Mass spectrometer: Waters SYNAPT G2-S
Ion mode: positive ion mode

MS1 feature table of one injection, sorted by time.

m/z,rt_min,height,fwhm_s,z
298.174,13.96,4.2e2,7,-
611.170,13.97,4.3e2,11,-
514.524,13.97,3.8e2,1,-
444.047,13.97,5.6e2,7,-
686.186,13.97,4.6e2,9,1
269.108,13.98,4.7e2,1,-
610.163,13.98,4.0e2,2,-
104.998,13.98,6.0e2,5,-
687.188,13.98,4.0e2,1,-
448.040,13.98,3.6e2,9,-
337.092,13.99,3.7e2,1,-
251.029,13.99,6.9e2,14,-
446.044,13.99,5.4e2,7,-
255.132,13.99,5.2e2,3,-
161.049,13.99,3.8e2,2,-
236.060,14.00,4.0e2,2,-
497.046,14.00,4.3e2,6,-
321.753,14.00,3.6e2,4,-
230.101,14.01,5.2e2,1,-
92.999,14.02,5.9e2,4,-
136.009,14.02,5.5e2,3,-
251.024,14.02,4.0e2,3,-
132.013,14.02,3.7e2,3,-
758.211,14.05,5.4e2,3,-
71.048,14.06,5.9e2,8,-
458.461,14.06,3.8e2,3,-
178.057,14.06,5.1e2,4,-
341.214,14.07,5.5e2,5,1
759.205,14.08,7.5e2,12,-
470.340,14.08,4.1e2,1,-
342.757,14.09,3.9e2,2,-
255.029,14.09,4.3e2,5,-
298.172,14.10,4.2e2,9,-
338.043,14.11,3.8e2,4,-
236.057,14.13,4.9e2,7,-
251.032,14.13,4.9e2,3,-
685.187,14.13,6.8e2,4,-
612.169,14.13,3.9e2,4,-
269.111,14.14,6.1e2,2,-
444.048,14.14,4.6e2,4,-
497.047,14.15,4.5e2,5,-
610.171,14.15,6.3e2,5,-
361.086,14.15,5.0e2,3,-
173.060,14.15,3.6e2,2,-
349.106,14.16,5.2e2,3,-
298.170,14.16,4.1e2,5,-
281.146,14.17,3.6e2,3,-
384.253,14.17,4.3e2,9,-
514.521,14.18,4.4e2,2,-
298.173,14.18,4.2e2,4,-
611.169,14.19,4.2e2,1,-
137.005,14.19,3.6e2,7,-
444.047,14.20,4.6e2,2,-
147.044,14.20,4.4e2,1,-
136.009,14.21,5.2e2,5,-
499.045,14.21,6.4e2,7,-
176.071,14.21,3.7e2,2,-
361.357,14.22,4.5e2,2,-
321.755,14.22,3.7e2,3,-
536.151,14.22,3.6e2,9,-
81.069,14.23,4.8e2,5,-
297.139,14.24,4.4e2,8,-
103.019,14.29,6.8e2,8,-
324.188,14.30,4.2e2,7,-
610.167,14.31,5.3e2,4,-
336.089,14.33,6.2e2,3,-
343.274,14.33,4.0e2,2,-
760.203,14.34,4.8e2,6,-
458.462,14.34,4.4e2,1,-
354.159,14.34,5.6e2,4,-
219.011,14.34,4.0e2,4,-
514.521,14.34,3.7e2,2,-
442.048,14.35,3.8e2,3,-
337.087,14.36,4.6e2,3,-
255.131,14.37,4.2e2,4,-
334.329,14.37,4.2e2,1,-
161.049,14.37,4.2e2,2,-
341.213,14.37,5.0e2,2,-
103.019,14.37,5.6e2,1,-
263.100,14.38,7.0e2,3,1
384.257,14.38,5.5e2,1,-
178.055,14.38,4.9e2,2,-
136.008,14.38,4.7e2,2,-
279.130,14.38,5.7e2,5,-
444.046,14.38,5.3e2,3,-
685.188,14.39,7.8e2,3,-
686.186,14.41,4.7e2,26,1
280.114,14.41,3.8e2,2,-
364.280,14.41,3.7e2,11,-
300.235,14.41,4.4e2,4,-
758.193,14.42,4.3e2,1,-
136.011,14.42,3.8e2,3,-
137.004,14.43,4.2e2,1,-
343.276,14.43,4.2e2,1,-
81.068,14.43,4.1e2,3,-
684.192,14.44,5.1e2,4,-
349.106,14.44,4.9e2,5,-
236.058,14.44,4.8e2,8,-
760.203,14.44,3.8e2,5,-
334.331,14.44,3.8e2,7,-
611.170,14.46,4.3e2,2,-
501.045,14.46,4.2e2,5,-
685.195,14.46,5.0e2,4,-
136.009,14.46,4.9e2,5,-
337.088,14.46,4.8e2,5,-
281.145,14.46,3.9e2,5,-
759.199,14.50,4.5e2,2,-
759.207,14.52,5.6e2,1,-
758.197,14.53,4.3e2,1,-
269.111,14.53,3.8e2,2,-
212.090,14.54,5.7e2,6,-
458.462,14.54,3.8e2,3,-
497.048,14.54,5.6e2,4,-
427.296,14.54,4.1e2,3,-
536.154,14.54,3.6e2,4,-
269.109,14.56,4.8e2,2,-
113.003,14.57,6.7e2,10,-
446.043,14.58,6.5e2,3,-
92.999,14.59,6.7e2,1,-
349.104,14.59,4.4e2,5,-
300.233,14.60,4.0e2,3,2
321.240,14.60,3.8e2,3,-
136.009,14.61,4.1e2,5,-
384.256,14.63,4.2e2,6,-
300.233,14.64,4.5e2,4,-
103.019,14.66,6.7e2,10,-
760.199,14.66,3.8e2,3,-
611.170,14.67,4.1e2,2,-
133.030,14.67,4.1e2,2,-
321.754,14.67,3.7e2,2,2
343.271,14.67,3.7e2,6,-
760.203,14.68,4.2e2,7,-
684.186,14.68,7.8e2,19,-
342.758,14.69,4.0e2,1,-
236.057,14.69,3.8e2,5,-
446.044,14.69,5.8e2,6,-
269.110,14.69,4.9e2,12,-
236.060,14.69,4.2e2,2,-
324.189,14.70,4.3e2,6,-
495.051,14.70,3.6e2,1,-
686.187,14.70,6.0e2,6,-
338.043,14.70,4.9e2,3,-
161.049,14.70,4.6e2,3,-
385.800,14.70,3.7e2,2,-
503.039,14.70,4.9e2,3,-
278.713,14.70,4.0e2,3,-
759.205,14.73,4.8e2,4,-
104.998,14.74,5.7e2,10,-
391.044,14.75,3.8e2,6,-
337.089,14.77,4.6e2,6,-
364.794,14.78,3.8e2,2,-
251.034,14.80,3.6e2,4,-
760.208,14.80,3.7e2,3,-
470.337,14.80,4.2e2,3,-
684.192,14.81,6.2e2,4,-
178.055,14.81,3.6e2,2,-
230.101,14.82,4.5e2,7,-
384.254,14.82,4.0e2,5,-
385.800,14.83,4.2e2,2,-
81.069,14.84,4.8e2,1,-
236.058,14.85,4.3e2,9,-
238.020,14.85,4.2e2,4,-
341.212,14.86,4.9e2,11,-
497.049,14.86,8.0e2,2,-
427.294,14.86,4.1e2,2,-
136.008,14.87,5.6e2,1,-
279.131,14.88,4.8e2,3,-
71.048,14.88,5.0e2,10,-
458.462,14.88,3.9e2,1,1
119.014,14.89,7.0e2,5,-
178.056,14.89,4.4e2,4,-
300.233,14.89,3.6e2,3,-
686.186,14.89,5.5e2,3,1
497.044,14.89,5.4e2,1,-
297.141,14.89,5.3e2,7,-
354.161,14.90,5.2e2,12,-
758.203,14.90,5.8e2,17,-
147.044,14.90,4.8e2,2,-
281.146,14.91,4.2e2,2,-
342.763,14.91,3.9e2,5,-
324.188,14.92,4.4e2,2,-
349.106,14.92,5.1e2,4,-
269.110,14.92,4.5e2,9,-
321.754,14.93,3.9e2,6,-
161.050,14.98,3.6e2,8,-
337.087,14.99,3.6e2,7,-
79.054,15.00,3.7e2,2,-
341.214,15.00,3.9e2,3,-
760.203,15.00,4.0e2,9,-
251.029,15.01,6.2e2,8,-
444.046,15.02,6.5e2,10,-
136.009,15.02,3.7e2,5,-
129.034,15.03,8.1e2,6,-
236.059,15.03,4.5e2,5,-
343.275,15.03,4.3e2,5,-
300.233,15.03,3.9e2,2,-
501.046,15.03,5.1e2,1,-
249.071,15.04,5.1e2,13,-
212.090,15.04,4.7e2,3,-
611.171,15.04,3.9e2,3,-
